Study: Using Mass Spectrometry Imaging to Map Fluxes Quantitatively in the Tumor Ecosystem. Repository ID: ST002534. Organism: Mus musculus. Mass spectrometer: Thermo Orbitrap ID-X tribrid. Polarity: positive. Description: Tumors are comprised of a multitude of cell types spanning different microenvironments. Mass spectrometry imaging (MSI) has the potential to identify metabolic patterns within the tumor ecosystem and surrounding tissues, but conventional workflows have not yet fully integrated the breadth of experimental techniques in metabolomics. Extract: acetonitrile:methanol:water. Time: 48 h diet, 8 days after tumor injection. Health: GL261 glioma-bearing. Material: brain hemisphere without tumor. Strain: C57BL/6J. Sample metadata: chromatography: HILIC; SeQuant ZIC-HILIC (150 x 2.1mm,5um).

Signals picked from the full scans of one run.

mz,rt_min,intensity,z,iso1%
488.358,2.20,7.4e3,-,-
302.196,2.20,7.4e3,-,-
226.180,2.20,7.2e3,-,-
138.068,2.20,6.0e3,-,-
118.065,2.20,5.8e3,-,-
338.342,2.20,5.8e3,-,-
107.060,2.20,5.7e3,-,-
116.062,2.20,5.5e3,-,-
113.035,2.20,5.3e3,-,-
424.363,2.20,4.2e3,-,-
620.437,2.20,3.9e3,-,-
97.065,2.20,3.8e3,-,-
110.060,2.20,3.7e3,-,-
164.107,2.20,3.1e3,-,-
126.066,2.20,2.7e3,-,-
127.073,2.23,3.0e4,-,-
112.050,2.23,1.1e4,-,-
137.065,2.23,1.1e4,-,-
201.039,2.23,9.2e3,-,-
116.071,2.23,6.8e3,-,-
168.069,2.23,4.8e3,-,-
103.955,2.23,4.0e3,-,-
163.075,2.23,4.0e3,-,-
194.117,2.23,3.8e3,-,-
154.086,2.23,3.2e3,-,-
203.139,2.23,2.6e3,-,-
72.044,2.23,2.5e3,-,-
114.066,2.26,6.6e4,-,-
158.154,2.26,8.3e3,-,-
93.045,2.26,8.2e3,-,-
103.075,2.26,7.6e3,-,-
123.080,2.26,6.9e3,-,-
206.154,2.26,4.6e3,-,-
198.149,2.26,3.2e3,-,-
286.103,2.26,3.0e3,-,-
791.561,2.26,2.9e3,-,-
146.980,2.29,3.6e4,-,-
214.091,2.29,1.4e4,-,-
571.432,2.29,7.2e3,-,-
154.061,2.29,5.8e3,-,-
80.024,2.29,5.0e3,-,-
252.053,2.29,4.9e3,-,-
246.145,2.29,4.7e3,-,-
536.165,2.29,4.7e3,-,-
111.055,2.29,4.6e3,-,-
139.072,2.29,4.4e3,-,-
838.564,2.29,3.8e3,-,-
145.985,2.29,3.6e3,-,-
663.454,2.29,3.3e3,-,-
105.070,2.29,3.0e3,-,-
391.960,2.29,2.7e3,-,-
141.064,2.33,4.9e4,-,-
326.196,2.33,7.8e3,-,-
469.938,2.33,6.9e3,-,-
118.123,2.33,6.5e3,-,-
232.150,2.33,6.5e3,-,-
87.044,2.33,5.9e3,-,-
779.575,2.33,4.2e3,-,-
163.133,2.33,4.1e3,-,-
239.149,2.33,3.9e3,-,-
214.099,2.33,3.6e3,-,-
152.057,2.33,3.1e3,-,-
801.663,2.33,3.1e3,-,-
151.061,2.36,1.4e4,-,-
88.112,2.36,9.5e3,-,-
145.134,2.36,8.3e3,-,-
82.048,2.36,8.1e3,-,-
255.145,2.36,7.2e3,-,-
123.964,2.36,5.3e3,-,-
75.010,2.36,5.1e3,-,-
222.149,2.36,4.8e3,-,-
138.068,2.39,2.7e4,-,-
190.107,2.39,1.4e4,-,-
155.034,2.39,1.2e4,-,-
199.181,2.39,6.6e3,-,-
240.102,2.39,5.0e3,-,-
245.149,2.39,3.1e3,-,-
84.044,2.39,2.9e3,-,-
122.071,2.39,2.6e3,-,-
95.059,2.42,1.7e4,-,-
180.088,2.42,4.6e3,-,-
106.048,2.42,4.4e3,-,-
214.253,2.42,4.3e3,-,-
192.138,2.42,2.7e3,-,-
119.035,2.45,1.2e4,-,-
312.130,2.45,6.0e3,-,-
213.098,2.49,2.7e4,-,-
361.139,2.49,2.6e4,-,-
80.049,2.52,5.5e4,-,-
130.159,2.52,3.2e4,-,-
155.034,2.52,3.0e4,-,-
105.045,2.55,7.1e4,-,-
102.128,2.55,6.3e4,-,-
218.139,2.55,3.8e4,-,-
377.145,2.55,3.2e4,-,-
372.078,2.55,3.2e4,-,-
138.091,2.55,2.8e4,-,-
203.085,2.55,2.1e4,-,-
88.112,2.55,1.9e4,-,-
118.086,2.55,1.6e4,-,-
145.134,2.55,1.5e4,-,-
450.055,2.58,4.1e4,-,-
268.086,2.58,2.4e4,-,-
121.086,2.58,1.8e4,-,-
377.094,2.58,1.7e4,-,-
104.037,2.61,6.3e4,-,-
136.059,2.61,5.6e4,-,-
484.209,2.61,5.4e4,-,-
194.085,2.61,4.3e4,-,-
543.186,2.61,3.9e4,-,-
277.129,2.61,3.7e4,-,-
214.091,2.61,3.1e4,-,-
130.159,2.61,2.3e4,-,-
483.205,2.61,2.1e4,-,-
90.091,2.61,2.1e4,-,-
132.055,2.61,1.9e4,-,-
482.201,2.61,1.8e4,-,-
133.063,2.61,1.5e4,-,-
155.034,2.63,4.0e4,-,-
68.280,2.63,3.7e4,-,-
548.203,2.63,2.5e4,-,-
102.127,2.63,2.1e4,-,-
201.036,2.63,1.8e4,-,-
105.044,2.63,1.8e4,-,-
68.530,2.63,1.4e4,-,-
67.527,2.63,1.4e4,-,-
100.076,2.63,9.3e3,-,-
171.113,2.66,7.2e4,-,-
346.081,2.66,3.9e4,-,-
202.180,2.66,2.6e4,-,-
455.071,2.66,2.4e4,-,-
461.181,2.66,2.4e4,-,-
528.032,2.66,2.2e4,-,-
106.053,2.66,2.2e4,-,-
67.778,2.66,1.7e4,-,-
67.276,2.66,1.4e4,-,-
93.045,2.66,1.3e4,-,-
268.091,2.69,4.3e4,-,-
137.046,2.69,2.1e4,-,-
112.050,2.69,1.7e4,-,-
752.558,2.69,1.2e4,-,-
93.040,2.75,3.3e4,-,-
80.049,2.75,2.8e4,-,-
146.980,2.75,2.7e4,-,-
116.143,2.75,1.6e4,-,-
360.362,2.75,1.2e4,-,-
118.086,2.75,9.8e3,-,-
104.107,2.75,8.9e3,-,-
768.554,2.78,2.3e4,-,-
837.547,2.78,1.8e4,-,-
132.055,2.78,1.6e4,-,-
116.037,2.78,1.0e4,-,-
227.125,2.81,1.4e4,-,-
90.021,2.81,1.0e4,-,-
130.159,2.84,2.2e4,-,-
83.060,2.84,1.4e4,-,-
290.086,2.84,9.3e3,-,-
122.095,2.87,3.2e4,-,-
132.056,2.87,1.2e4,-,-
809.582,2.87,6.3e3,-,-
770.618,2.87,3.6e3,-,-
163.133,2.87,3.3e3,-,-
210.134,2.91,5.7e4,-,-
171.113,2.91,4.6e4,-,-
146.980,2.91,3.2e4,-,-
202.180,2.91,2.0e4,-,-
93.045,2.91,1.3e4,-,-
88.112,2.91,1.1e4,-,-
121.966,2.91,1.1e4,-,-
750.543,2.91,5.8e3,-,-
214.253,2.91,4.9e3,-,-
812.607,2.91,4.3e3,-,-
368.137,2.91,4.0e3,-,-
80.049,2.94,3.6e4,-,-
190.107,2.94,1.3e4,-,-
90.091,2.94,1.2e4,-,-
166.072,2.94,1.1e4,-,-
80.045,2.94,7.7e3,-,-
325.154,2.94,7.5e3,-,-
95.060,2.94,7.5e3,-,-
86.060,2.94,6.0e3,-,-
86.096,2.94,4.8e3,-,-
107.060,2.94,4.1e3,-,-
571.431,2.94,3.0e3,-,-
144.982,2.97,6.3e4,-,-
123.055,2.97,5.3e4,-,-
368.352,2.97,1.1e4,-,-
126.066,2.97,8.3e3,-,-
651.567,2.97,7.2e3,-,-
74.060,2.97,6.5e3,-,-
832.585,2.97,4.6e3,-,-
451.927,2.97,3.8e3,-,-
126.055,2.97,3.8e3,-,-
361.366,2.97,2.9e3,-,-
152.070,2.97,2.8e3,-,-
423.183,2.97,2.5e3,-,-
137.045,3.00,3.3e4,-,-
130.159,3.00,2.0e4,-,-
116.143,3.00,1.3e4,-,-
769.557,3.00,9.8e3,-,-
74.096,3.00,6.4e3,-,-
211.137,3.00,5.5e3,-,-
790.622,3.00,5.2e3,-,-
193.143,3.00,5.0e3,-,-
758.569,3.00,4.5e3,-,-
403.232,3.00,4.5e3,-,-
113.071,3.00,4.4e3,-,-
75.010,3.00,3.8e3,-,-
488.358,3.00,3.6e3,-,-
136.076,3.00,2.6e3,-,-
276.180,3.03,2.2e4,-,-
762.600,3.03,1.1e4,-,-
83.060,3.03,9.9e3,-,-
158.154,3.03,9.7e3,-,-
834.601,3.03,9.3e3,-,-
103.075,3.03,7.9e3,-,-
107.060,3.03,7.6e3,-,-
118.065,3.03,7.1e3,-,-
130.086,3.03,6.3e3,-,-
469.938,3.03,6.1e3,-,-
771.621,3.03,4.9e3,-,-
134.063,3.03,4.8e3,-,-
128.071,3.03,4.8e3,-,-
828.691,3.03,4.5e3,-,-
146.026,3.03,3.9e3,-,-
190.090,3.03,3.4e3,-,-
193.133,3.03,3.2e3,-,-
228.196,3.03,2.7e3,-,-
166.072,3.06,7.3e4,1,21
332.331,3.06,4.2e4,-,-
80.049,3.06,3.4e4,-,-
146.980,3.06,3.3e4,-,-
127.073,3.06,2.9e4,-,-
330.060,3.06,2.0e4,1,16
228.098,3.06,1.7e4,-,-
114.091,3.06,1.6e4,-,-
271.092,3.06,1.4e4,-,-
145.134,3.06,9.2e3,-,-
130.050,3.06,9.1e3,-,-
274.165,3.06,8.7e3,-,-
74.060,3.06,8.7e3,-,-
110.071,3.06,7.8e3,-,-
276.109,3.06,6.4e3,-,-
91.054,3.06,6.1e3,-,-
235.913,3.06,5.3e3,-,-
80.037,3.06,4.9e3,-,-
170.117,3.06,4.8e3,-,-
276.144,3.06,4.6e3,-,-
746.570,3.06,4.4e3,-,-
652.571,3.06,4.3e3,-,-
787.604,3.06,4.3e3,-,-
231.108,3.06,4.2e3,-,-
145.985,3.06,3.9e3,-,-
110.060,3.06,3.9e3,-,-
391.961,3.06,3.7e3,-,-
90.091,3.10,7.9e3,-,-
123.080,3.10,7.5e3,-,-
335.077,3.10,6.8e3,-,-
193.100,3.10,5.4e3,-,-
400.244,3.10,4.4e3,-,-
90.055,3.10,4.2e3,-,-
536.165,3.10,3.3e3,-,-
290.269,3.10,2.9e3,-,-
138.042,3.13,1.9e4,-,-
221.104,3.13,1.7e4,-,-
190.107,3.13,1.5e4,-,-
113.035,3.13,1.0e4,-,-
200.094,3.13,1.0e4,-,-
223.111,3.13,9.4e3,-,-
777.562,3.13,8.8e3,-,-
131.053,3.13,8.7e3,-,-
179.049,3.13,7.7e3,-,-
150.112,3.13,7.5e3,-,-
74.096,3.13,5.8e3,-,-
151.097,3.13,5.4e3,-,-
80.024,3.13,5.4e3,-,-
184.060,3.13,5.3e3,-,-
222.149,3.13,5.1e3,-,-
103.955,3.13,5.1e3,-,-
186.067,3.13,3.6e3,-,-
86.096,3.13,3.6e3,-,-
124.059,3.13,3.5e3,-,-
310.176,3.13,3.3e3,-,-
220.101,3.16,1.7e4,-,-
219.098,3.16,1.6e4,-,-
110.034,3.16,1.1e4,-,-
89.060,3.16,8.6e3,-,-
221.148,3.16,8.5e3,-,-
120.081,3.16,8.0e3,-,-
242.083,3.16,6.7e3,-,-
108.068,3.16,5.7e3,-,-
292.102,3.16,5.1e3,-,-
813.611,3.16,5.0e3,-,-
404.143,3.16,4.6e3,-,-
103.131,3.16,3.1e3,-,-
198.087,3.19,2.4e4,1,19
274.092,3.19,8.3e3,-,-
185.064,3.19,3.7e3,-,-
324.128,3.19,2.6e3,-,-
127.073,3.22,2.1e4,-,-
221.149,3.22,1.3e4,-,-
85.028,3.22,9.9e3,-,-
244.263,3.22,9.8e3,-,-
116.037,3.22,9.3e3,-,-
241.079,3.22,8.5e3,-,-
243.086,3.22,7.4e3,-,-
161.034,3.22,6.4e3,-,-
191.102,3.22,5.7e3,-,-
800.660,3.22,4.2e3,-,-
245.093,3.22,4.0e3,-,-
203.139,3.22,2.8e3,-,-
274.088,3.25,3.1e4,-,-
138.091,3.25,1.8e4,-,-
222.108,3.25,1.6e4,-,-
140.050,3.25,1.1e4,-,-
93.045,3.25,9.9e3,-,-
239.106,3.25,8.8e3,-,-
103.075,3.25,8.0e3,-,-
193.100,3.25,7.8e3,-,-
342.337,3.25,7.4e3,-,-
224.114,3.25,7.1e3,-,-
244.089,3.25,6.2e3,-,-
277.097,3.25,5.6e3,-,-
225.117,3.25,4.4e3,-,-
159.065,3.25,4.3e3,-,-
158.117,3.25,3.8e3,-,-
74.096,3.25,3.4e3,-,-
119.035,3.28,5.9e4,1,14
110.035,3.28,4.0e4,1,13
173.478,3.28,3.6e4,-,-
92.036,3.28,2.6e4,-,-
275.091,3.28,2.6e4,-,-
218.134,3.28,2.2e4,-,-
276.094,3.28,1.5e4,-,-
137.037,3.28,1.2e4,-,-
217.118,3.28,1.0e4,-,-
110.071,3.28,8.4e3,-,-
162.038,3.28,7.1e3,-,-
137.086,3.28,6.2e3,-,-
785.579,3.28,5.3e3,-,-
194.103,3.28,5.2e3,-,-
152.057,3.28,5.1e3,-,-
75.010,3.28,4.7e3,-,-
137.061,3.28,4.6e3,-,-
212.072,3.28,4.4e3,-,-
137.527,3.28,2.6e3,-,-
139.046,3.31,1.7e4,-,-
140.053,3.31,1.7e4,-,-
159.026,3.31,1.7e4,-,-
241.151,3.31,1.2e4,-,-
273.079,3.31,8.9e3,-,-
137.034,3.31,7.4e3,-,-
239.994,3.31,6.9e3,-,-
229.151,3.31,6.6e3,-,-
96.044,3.31,5.4e3,-,-
137.006,3.31,5.4e3,-,-
227.069,3.31,5.1e3,-,-
274.083,3.31,4.9e3,-,-
137.029,3.31,4.2e3,-,-
175.070,3.31,3.8e3,-,-
229.155,3.34,5.1e4,1,15
137.041,3.34,4.6e4,-,-
80.049,3.34,2.6e4,-,-
191.094,3.34,2.0e4,-,-
295.066,3.34,1.8e4,1,25
130.050,3.34,1.2e4,-,-
94.040,3.34,1.1e4,-,-
175.002,3.34,8.9e3,-,-
137.035,3.34,7.9e3,-,-
85.028,3.34,7.7e3,-,-
335.006,3.34,6.6e3,-,-
216.085,3.34,4.3e3,-,-
176.073,3.34,3.3e3,-,-
105.040,3.34,3.1e3,-,-
190.090,3.37,3.1e4,-,-
166.083,3.37,2.2e4,-,-
120.079,3.37,2.2e4,-,-
131.053,3.37,1.8e4,-,-
116.143,3.37,1.2e4,-,-
226.082,3.37,1.2e4,-,-
240.109,3.37,7.8e3,-,-
221.113,3.37,5.5e3,-,-
86.051,3.37,5.0e3,-,-
106.048,3.37,4.3e3,-,-
202.144,3.37,4.1e3,-,-
193.100,3.40,3.0e4,-,-
127.073,3.40,2.5e4,-,-
187.108,3.40,1.6e4,-,-
440.356,3.40,1.5e4,-,-
175.070,3.40,1.3e4,-,-
137.038,3.40,1.2e4,-,-
137.054,3.40,1.2e4,-,-
173.064,3.40,1.0e4,-,-
80.045,3.40,9.9e3,-,-
100.076,3.40,8.6e3,-,-
118.123,3.40,7.1e3,-,-
732.553,3.40,6.9e3,-,-
135.067,3.40,6.6e3,-,-
136.037,3.40,2.6e3,-,-
189.087,3.44,3.4e4,-,-
